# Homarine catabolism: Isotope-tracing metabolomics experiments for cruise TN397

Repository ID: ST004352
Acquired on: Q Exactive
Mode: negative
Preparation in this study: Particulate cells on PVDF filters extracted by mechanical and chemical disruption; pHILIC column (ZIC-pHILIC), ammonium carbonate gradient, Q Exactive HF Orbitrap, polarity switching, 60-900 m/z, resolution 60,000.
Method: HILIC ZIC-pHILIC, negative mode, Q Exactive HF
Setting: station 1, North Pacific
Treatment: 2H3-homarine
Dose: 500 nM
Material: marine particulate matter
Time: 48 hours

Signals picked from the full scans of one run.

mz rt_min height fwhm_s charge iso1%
222.9294 17.90 4.0e4 16 - -
214.0810 17.93 5.5e4 6 - -
82.9597 17.93 4.4e4 8 - -
199.0620 17.94 4.9e4 6 - -
213.0734 17.96 8.4e4 6 - -
142.0400 17.96 6.9e4 40 - -
83.9929 17.96 4.9e4 32 - -
117.0909 17.96 4.2e4 26 - -
76.9868 17.97 4.2e5 5 - -
113.0232 17.97 5.6e4 19 - -
176.0822 17.97 4.4e4 31 - -
226.8844 17.99 4.9e4 13 - -
112.0028 17.99 4.7e4 7 - -
205.1593 18.00 6.6e4 19 - -
115.0025 18.02 4.9e4 10 - -
174.0778 18.05 5.6e4 10 - -
172.0508 18.07 6.1e4 5 - -
222.9296 18.10 5.9e4 5 - -
93.0193 18.11 4.6e4 4 - -
93.0001 18.11 4.0e4 21 - -
88.0392 18.13 4.3e4 14 - -
115.0502 18.16 5.6e4 64 - -
228.0695 18.16 5.1e4 29 - -
97.0031 18.16 5.0e4 18 - -
103.0389 18.16 5.0e4 44 - -
121.0590 18.16 4.3e4 19 - -
120.0192 18.17 1.2e5 20 - -
68.0242 18.17 7.1e4 44 - -
99.0552 18.17 5.0e4 47 - -
180.0772 18.17 4.5e4 15 - -
122.0348 18.19 5.4e5 22 - -
92.0323 18.19 1.0e5 49 - -
127.0502 18.19 1.0e5 34 - -
147.0303 18.19 8.7e4 8 - -
61.0270 18.19 8.7e4 22 - -
149.0540 18.19 6.4e4 30 - -
134.8936 18.19 4.6e4 11 - -
112.0504 18.19 4.4e4 14 - -
153.0295 18.19 4.1e4 6 - -
112.9981 18.20 1.4e5 98 - -
214.0804 18.20 1.0e5 22 - -
203.0932 18.24 5.5e4 13 - -
165.0407 18.24 5.3e4 35 - -
93.0192 18.24 4.6e4 7 - -
125.0710 18.24 4.3e4 9 - -
83.0319 18.24 4.2e4 9 - -
107.0239 18.25 3.2e5 32 - -
123.0301 18.25 4.8e4 31 - -
146.0462 18.25 4.6e4 11 - -
167.0567 18.27 4.7e4 23 - -
171.1382 18.28 6.8e4 21 - -
200.0572 18.28 4.4e4 7 - -
213.0735 18.30 9.5e4 22 - -
205.0726 18.30 5.8e4 84 - -
158.0715 18.30 5.4e4 16 - -
256.9465 18.30 4.5e4 35 - -
141.0659 18.30 4.4e4 35 - -
134.9808 18.31 1.9e5 82 - -
205.1593 18.31 6.1e4 14 - -
61.0075 18.31 4.8e4 28 - -
65.9973 18.34 3.4e5 33 - -
152.0456 18.34 1.7e5 40 - -
94.0035 18.34 1.2e5 4 - -
96.0191 18.34 8.3e4 7 - -
177.0410 18.34 6.6e4 44 - -
225.0890 18.34 6.6e4 42 - -
228.0886 18.34 6.3e4 28 - -
115.0057 18.34 6.0e4 103 - -
176.0458 18.34 5.8e4 14 - -
169.0512 18.34 5.7e4 56 - -
80.0242 18.34 5.4e4 26 - -
168.0407 18.34 5.0e4 8 - -
93.0195 18.34 4.7e4 8 - -
222.9293 18.34 4.7e4 14 - -
176.0571 18.34 4.6e4 6 - -
199.0618 18.34 4.4e4 19 - -
207.0881 18.34 4.0e4 9 - -
122.0348 18.36 5.1e5 21 - -
61.0359 18.36 1.2e5 20 - -
119.0603 18.36 8.6e4 28 - -
208.9495 18.36 7.2e4 21 - -
191.0931 18.36 6.6e4 72 - -
162.0776 18.36 6.6e4 20 - -
96.0443 18.36 4.8e4 14 - -
114.0549 18.36 4.7e4 14 - -
211.0732 18.36 4.1e4 13 - -
215.0094 18.39 4.2e4 10 - -
136.9391 18.42 9.6e4 6 - -
85.0031 18.42 5.0e4 25 - -
109.9408 18.42 4.9e4 15 - -
93.0001 18.44 4.6e4 19 - -
81.0446 18.45 5.4e5 138 - -
107.0432 18.45 4.0e5 190 - -
123.0553 18.45 3.6e5 155 - -
159.0667 18.45 2.9e5 42 - -
202.0730 18.45 1.3e5 29 - -
98.0348 18.45 1.1e5 53 - -
161.0824 18.45 8.5e4 6 - -
154.0612 18.45 6.8e4 82 - -
203.0932 18.45 6.3e4 21 - -
